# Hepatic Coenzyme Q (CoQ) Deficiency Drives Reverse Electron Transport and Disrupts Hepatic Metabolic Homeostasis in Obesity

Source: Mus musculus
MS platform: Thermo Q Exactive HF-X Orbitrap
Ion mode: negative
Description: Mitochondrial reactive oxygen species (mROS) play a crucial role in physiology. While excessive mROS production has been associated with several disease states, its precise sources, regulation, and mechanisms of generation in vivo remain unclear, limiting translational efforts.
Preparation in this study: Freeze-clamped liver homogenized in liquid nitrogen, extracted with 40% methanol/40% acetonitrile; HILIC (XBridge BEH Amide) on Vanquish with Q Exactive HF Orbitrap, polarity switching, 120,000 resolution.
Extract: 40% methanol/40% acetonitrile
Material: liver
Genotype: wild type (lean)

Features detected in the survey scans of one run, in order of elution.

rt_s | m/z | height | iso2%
1075 | 121.030 | 1.6e5 | -
1075 | 210.959 | 8.7e4 | -
1075 | 195.051 | 6.9e4 | -
1075 | 136.991 | 5.6e4 | -
1075 | 270.926 | 4.3e4 | -
1075 | 180.935 | 4.1e4 | -
1075 | 244.961 | 4.0e4 | -
1075 | 257.961 | 3.5e4 | -
1075 | 304.928 | 3.2e4 | -
1075 | 358.946 | 3.1e4 | -
1075 | 233.982 | 2.0e4 | -
1075 | 316.928 | 2.0e4 | -
1077 | 82.030 | 1.8e5 | -
1077 | 179.038 | 1.3e5 | -
1077 | 197.994 | 1.3e5 | -
1077 | 156.001 | 9.6e4 | -
1077 | 114.921 | 7.2e4 | -
1077 | 105.955 | 7.1e4 | -
1077 | 178.984 | 6.9e4 | -
1077 | 94.997 | 4.3e4 | -
1077 | 238.946 | 2.8e4 | -
1077 | 258.958 | 2.4e4 | -
1078 | 254.961 | 2.1e5 | -
1078 | 238.877 | 4.2e4 | -
1078 | 336.964 | 4.2e4 | -
1078 | 372.866 | 3.4e4 | -
1078 | 180.840 | 1.8e4 | -
1080 | 121.014 | 3.4e4 | -
1081 | 83.025 | 3.9e4 | -
1081 | 172.918 | 3.5e4 | -
1081 | 316.936 | 3.0e4 | -
1083 | 270.943 | 7.7e4 | -
1083 | 78.967 | 7.0e4 | -
1083 | 120.017 | 5.1e4 | -
1084 | 178.984 | 7.0e4 | -
1084 | 286.912 | 5.8e4 | -
1084 | 136.936 | 2.8e4 | -
1084 | 398.873 | 2.4e4 | -
1084 | 256.958 | 2.1e4 | -
1085 | 121.030 | 1.7e5 | -
1085 | 155.874 | 5.9e4 | -
1085 | 121.014 | 4.0e4 | -
1085 | 192.949 | 3.4e4 | -
1085 | 258.987 | 2.4e4 | -
1085 | 157.006 | 2.2e4 | -
1087 | 134.866 | 2.1e5 | -
1087 | 156.999 | 5.5e4 | -
1087 | 120.020 | 4.6e4 | -
1087 | 105.936 | 3.1e4 | -
1087 | 95.014 | 2.1e4 | -
1087 | 175.962 | 1.8e4 | -
1088 | 276.943 | 6.5e4 | -
1088 | 181.917 | 2.8e4 | -
1089 | 94.998 | 4.8e4 | -
1091 | 90.971 | 2.1e5 | -
1091 | 100.986 | 1.6e5 | -
1091 | 240.964 | 5.6e4 | -
1092 | 103.957 | 1.8e5 | -
1092 | 146.908 | 5.2e4 | -
1092 | 95.015 | 2.1e4 | -
1092 | 173.041 | 1.9e4 | -
1096 | 77.970 | 8.8e4 | -
1096 | 136.862 | 6.1e4 | -
1096 | 115.077 | 5.5e4 | -
1096 | 336.899 | 3.9e4 | -
1096 | 164.978 | 3.2e4 | -
1096 | 278.997 | 2.8e4 | -
1096 | 137.908 | 2.2e4 | -
1096 | 216.976 | 2.0e4 | -
1096 | 418.902 | 1.8e4 | -
1098 | 313.931 | 4.8e4 | -
1098 | 255.961 | 2.3e4 | -
1098 | 94.947 | 2.1e4 | -
1099 | 89.025 | 1.5e5 | -
1099 | 198.966 | 9.6e4 | -
1099 | 182.989 | 8.6e4 | -
1099 | 78.967 | 7.1e4 | -
1099 | 94.964 | 3.9e4 | -
1099 | 194.869 | 2.6e4 | -
1099 | 80.012 | 2.5e4 | -
1101 | 146.909 | 8.6e4 | -
1101 | 114.936 | 4.5e4 | -
1101 | 181.917 | 3.4e4 | -
1101 | 196.867 | 2.5e4 | -
1101 | 107.934 | 2.2e4 | -
1104 | 173.000 | 2.6e4 | -
1105 | 96.985 | 7.5e4 | -
1105 | 294.765 | 3.1e4 | -
1106 | 120.017 | 7.8e4 | -
1109 | 181.917 | 4.1e4 | -
1110 | 178.984 | 5.8e4 | -
1110 | 94.997 | 4.5e4 | -
1110 | 94.965 | 2.4e4 | -
1111 | 135.093 | 1.2e5 | -
1111 | 95.031 | 3.0e4 | -
1111 | 258.921 | 1.8e4 | -
1113 | 121.030 | 1.5e5 | -
1113 | 114.936 | 4.9e4 | -
1113 | 292.767 | 2.1e4 | -
1113 | 223.002 | 2.1e4 | -
1114 | 195.940 | 1.8e4 | -
1116 | 105.955 | 1.6e5 | -
1116 | 133.077 | 4.0e4 | -
1116 | 178.963 | 3.7e4 | -
1116 | 300.904 | 3.5e4 | -
1116 | 172.917 | 2.5e4 | -
1117 | 194.940 | 1.9e5 | -
1117 | 207.830 | 9.1e4 | -
1117 | 325.185 | 2.3e4 | -
1119 | 180.943 | 2.7e4 | -
1121 | 100.986 | 1.4e5 | -
1121 | 87.045 | 1.3e5 | -
1121 | 293.176 | 8.3e4 | -
1121 | 121.014 | 5.6e4 | -
1121 | 218.976 | 3.5e4 | -
1121 | 216.796 | 3.4e4 | -
1121 | 200.945 | 2.8e4 | -
1121 | 138.946 | 2.7e4 | -
1121 | 197.093 | 2.5e4 | -
1121 | 683.584 | 2.1e4 | -
1121 | 188.966 | 2.0e4 | -
1121 | 176.929 | 1.9e4 | -
1121 | 296.763 | 1.9e4 | -
1121 | 229.877 | 1.8e4 | -
1123 | 116.899 | 1.7e5 | -
1123 | 143.108 | 7.0e4 | -
1123 | 234.933 | 5.5e4 | -
1123 | 120.020 | 5.1e4 | -
1123 | 254.907 | 2.8e4 | -
1123 | 185.155 | 2.1e4 | -
1123 | 209.828 | 2.0e4 | -
1123 | 258.969 | 1.8e4 | -
1124 | 214.798 | 5.2e4 | -
1124 | 181.917 | 4.6e4 | -
1124 | 184.968 | 2.4e4 | -
1126 | 78.967 | 6.9e4 | -
1126 | 194.877 | 2.1e4 | -
1127 | 180.957 | 2.0e5 | -
1127 | 159.010 | 1.5e5 | -
1127 | 135.973 | 2.3e4 | -
1127 | 252.890 | 2.2e4 | -
1127 | 265.148 | 1.9e4 | -
1129 | 238.878 | 1.3e5 | -
1129 | 334.778 | 2.6e4 | -
1129 | 108.082 | 1.8e4 | -
1129 | 385.208 | 1.8e4 | -
1130 | 105.955 | 1.5e5 | -
1130 | 90.971 | 1.1e5 | -
1130 | 212.800 | 5.3e4 | -
1130 | 244.906 | 3.1e4 | -
1130 | 322.886 | 2.3e4 | -
1130 | 334.658 | 2.1e4 | -
1130 | 241.218 | 2.1e4 | -
1131 | 156.955 | 2.0e5 | -
1131 | 135.093 | 1.5e5 | -
1131 | 100.986 | 1.4e5 | -
1131 | 236.879 | 1.4e5 | -
1131 | 155.947 | 1.4e5 | -
1131 | 87.045 | 1.3e5 | -
1131 | 129.092 | 1.2e5 | -
1131 | 112.923 | 1.2e5 | -
1131 | 96.936 | 7.7e4 | -
1131 | 159.887 | 6.0e4 | -
1131 | 180.992 | 5.7e4 | -
1131 | 122.968 | 5.5e4 | -
1131 | 81.046 | 5.3e4 | -
1131 | 206.950 | 5.1e4 | -
1131 | 222.927 | 4.7e4 | -
1131 | 94.997 | 4.7e4 | -
1131 | 180.942 | 4.3e4 | -
1131 | 204.913 | 4.2e4 | -
1131 | 205.160 | 4.1e4 | -
1131 | 268.851 | 3.6e4 | -
1131 | 98.934 | 3.3e4 | -
1131 | 338.774 | 2.8e4 | -
1131 | 140.978 | 2.8e4 | -
1131 | 227.794 | 2.7e4 | -
1131 | 358.822 | 2.7e4 | -
1131 | 136.970 | 2.4e4 | -
1131 | 137.028 | 2.3e4 | -
1131 | 135.929 | 2.3e4 | -
1131 | 172.917 | 2.2e4 | -
1131 | 177.983 | 2.2e4 | -
1131 | 139.979 | 2.1e4 | -
1131 | 137.918 | 2.0e4 | -
1133 | 221.801 | 1.9e5 | -
1133 | 178.944 | 1.3e5 | -
1133 | 182.955 | 1.3e5 | -
1133 | 115.077 | 9.5e4 | -
1133 | 192.879 | 6.2e4 | -
1133 | 150.938 | 6.1e4 | -
1133 | 265.075 | 4.5e4 | -
1133 | 133.077 | 4.5e4 | -
1133 | 174.913 | 4.2e4 | -
1133 | 219.176 | 3.9e4 | -
1133 | 336.776 | 3.6e4 | -
1133 | 270.850 | 3.4e4 | -
1133 | 360.821 | 3.3e4 | -
1133 | 251.839 | 2.7e4 | -
1133 | 203.853 | 2.6e4 | -
1133 | 294.179 | 2.1e4 | -
1134 | 156.912 | 1.9e5 | -
1134 | 182.922 | 2.0e4 | -
1134 | 212.075 | 1.8e4 | -
1135 | 105.955 | 1.5e5 | -
1135 | 92.977 | 3.0e4 | -
1135 | 311.169 | 2.8e4 | -
1137 | 249.841 | 1.7e5 | -
1137 | 225.796 | 1.2e5 | -
1137 | 179.919 | 1.1e5 | -
1137 | 136.967 | 7.6e4 | -
1137 | 120.017 | 7.4e4 | -
1137 | 157.989 | 6.7e4 | -
1137 | 273.886 | 6.0e4 | -
1137 | 138.965 | 4.2e4 | -
1137 | 94.998 | 4.0e4 | -
1137 | 150.112 | 3.6e4 | -
1137 | 94.930 | 3.1e4 | -
1137 | 94.957 | 2.9e4 | -
1137 | 246.963 | 2.4e4 | -
1137 | 201.855 | 2.3e4 | -
1137 | 173.082 | 2.1e4 | -
1137 | 94.066 | 2.1e4 | -
1137 | 161.885 | 2.0e4 | -
1137 | 182.940 | 1.9e4 | -
1138 | 204.971 | 1.3e5 | -
1138 | 138.860 | 8.0e4 | -
1138 | 180.943 | 4.7e4 | -
1138 | 94.964 | 4.0e4 | -
1138 | 240.876 | 3.2e4 | -
1138 | 330.663 | 2.6e4 | -
1138 | 218.922 | 2.0e4 | -
1138 | 201.951 | 1.9e4 | -
1141 | 121.030 | 1.5e5 | -
1145 | 181.917 | 4.3e4 | -
1145 | 166.958 | 2.1e4 | -
1147 | 238.757 | 4.6e4 | -
1147 | 94.964 | 3.3e4 | -
1147 | 216.924 | 3.3e4 | -
1147 | 332.660 | 2.8e4 | -
1148 | 203.835 | 1.6e5 | -
1148 | 180.943 | 4.0e4 | -
1150 | 121.030 | 1.6e5 | -
1154 | 94.997 | 3.3e4 | -
1155 | 87.045 | 1.3e5 | -
1155 | 105.955 | 1.2e5 | -
1155 | 90.971 | 1.0e5 | -
1155 | 182.922 | 2.0e4 | -
1156 | 222.927 | 3.7e4 | -
1158 | 204.971 | 1.2e5 | -
1158 | 262.919 | 1.8e4 | -
1162 | 94.997 | 3.0e4 | -
1166 | 228.932 | 1.9e5 | -
1166 | 204.971 | 1.4e5 | -
1166 | 135.093 | 1.3e5 | -
1166 | 90.972 | 1.2e5 | -
1166 | 194.940 | 1.1e5 | -
1166 | 198.966 | 1.1e5 | -
1166 | 127.897 | 7.2e4 | -
1166 | 294.904 | 7.1e4 | -
1166 | 120.017 | 6.2e4 | -
1166 | 114.936 | 5.8e4 | -
1166 | 176.844 | 5.1e4 | -
1166 | 178.843 | 3.9e4 | -
1166 | 181.917 | 3.7e4 | -
1166 | 212.835 | 3.7e4 | -
1166 | 214.833 | 3.6e4 | -
1166 | 162.104 | 2.1e4 | -
1166 | 180.926 | 1.8e4 | -
1166 | 182.922 | 1.8e4 | -
1167 | 121.030 | 1.8e5 | -
1167 | 87.045 | 1.4e5 | -
1167 | 178.841 | 3.2e4 | -
1167 | 201.020 | 3.2e4 | -
1167 | 167.878 | 3.0e4 | -
1167 | 334.897 | 3.0e4 | -
1167 | 180.840 | 2.9e4 | -
1167 | 192.985 | 1.8e4 | -
1169 | 148.907 | 3.5e4 | -
1169 | 169.878 | 2.6e4 | -
1173 | 156.943 | 8.0e4 | -
1178 | 94.964 | 2.1e4 | -
1179 | 136.863 | 2.0e5 | -
1179 | 89.025 | 1.1e5 | -
1179 | 105.955 | 9.0e4 | -
1179 | 100.986 | 8.6e4 | -
1179 | 190.931 | 4.0e4 | -
1179 | 116.935 | 2.6e4 | -
1180 | 208.935 | 1.5e5 | -
1180 | 210.932 | 5.9e4 | -
1180 | 168.949 | 4.8e4 | -
1180 | 288.909 | 2.8e4 | -
1180 | 144.067 | 1.9e4 | -
1182 | 148.907 | 3.5e4 | -
1183 | 136.863 | 1.7e5 | -
1183 | 222.915 | 1.2e5 | -
1183 | 100.986 | 8.1e4 | -
1183 | 310.935 | 3.7e4 | -
1185 | 204.971 | 1.3e5 | -
1185 | 116.929 | 1.0e5 | -
1185 | 198.966 | 9.6e4 | -
1185 | 222.927 | 3.1e4 | -
1188 | 94.998 | 2.2e4 | -
1191 | 114.936 | 5.2e4 | -
1192 | 156.943 | 8.3e4 | -
1196 | 328.880 | 3.4e4 | -
1198 | 262.908 | 6.8e4 | -
1198 | 256.903 | 3.0e4 | -
1199 | 82.030 | 1.6e5 | -
1199 | 126.905 | 3.5e4 | -
1208 | 156.943 | 6.7e4 | -
1210 | 116.929 | 1.1e5 | -
1217 | 238.947 | 2.4e4 | -
1219 | 232.941 | 3.7e4 | -
1219 | 274.952 | 2.5e4 | -
1219 | 298.913 | 2.3e4 | -
1229 | 114.936 | 4.1e4 | -
1231 | 83.025 | 4.2e4 | -
1232 | 127.898 | 7.0e4 | -
1232 | 304.918 | 6.7e4 | -
1232 | 105.955 | 6.4e4 | -
1232 | 126.905 | 3.5e4 | -
1232 | 370.890 | 2.8e4 | -
1234 | 298.901 | 2.1e4 | -
1237 | 156.943 | 5.0e4 | -
1245 | 126.905 | 3.0e4 | -
1251 | 129.092 | 8.5e4 | -
1254 | 146.966 | 8.9e4 | -
1254 | 105.955 | 6.9e4 | -
1254 | 114.936 | 3.9e4 | -
1255 | 264.926 | 7.3e4 | -
1257 | 148.907 | 2.6e4 | -
1259 | 82.030 | 1.4e5 | -
1259 | 386.921 | 1.8e4 | -
1260 | 89.025 | 1.7e5 | -
1261 | 173.958 | 1.3e5 | -
1261 | 95.980 | 9.8e4 | -
1261 | 87.045 | 9.0e4 | -
1261 | 119.035 | 6.5e4 | -
1265 | 129.092 | 9.6e4 | -
1267 | 140.986 | 2.4e4 | -
1278 | 173.958 | 1.0e5 | -
1280 | 121.030 | 1.6e5 | -
1280 | 116.929 | 1.5e5 | -
1280 | 82.030 | 1.3e5 | -
1280 | 105.955 | 9.7e4 | -
1280 | 127.897 | 8.9e4 | -
1280 | 181.917 | 3.0e4 | -
1285 | 82.030 | 1.2e5 | -
1285 | 182.922 | 3.6e4 | -
1287 | 180.924 | 9.2e4 | -
1287 | 181.917 | 3.2e4 | -
1287 | 178.986 | 1.8e4 | -
1288 | 173.958 | 1.2e5 | -
1288 | 105.955 | 8.9e4 | -
1289 | 156.991 | 9.6e4 | -
1289 | 141.048 | 2.5e4 | -
1289 | 217.063 | 2.4e4 | -
1291 | 140.987 | 1.8e4 | -
1294 | 112.923 | 1.0e5 | -
1296 | 180.943 | 2.6e4 | -
1299 | 112.923 | 1.3e5 | -
1301 | 181.917 | 3.6e4 | -
1302 | 180.943 | 3.4e4 | -
1302 | 103.040 | 2.8e4 | -
1303 | 121.030 | 1.4e5 | -
1303 | 182.922 | 4.2e4 | -
1305 | 158.909 | 4.3e4 | -
1316 | 180.957 | 1.6e5 | -
1316 | 180.924 | 1.1e5 | -
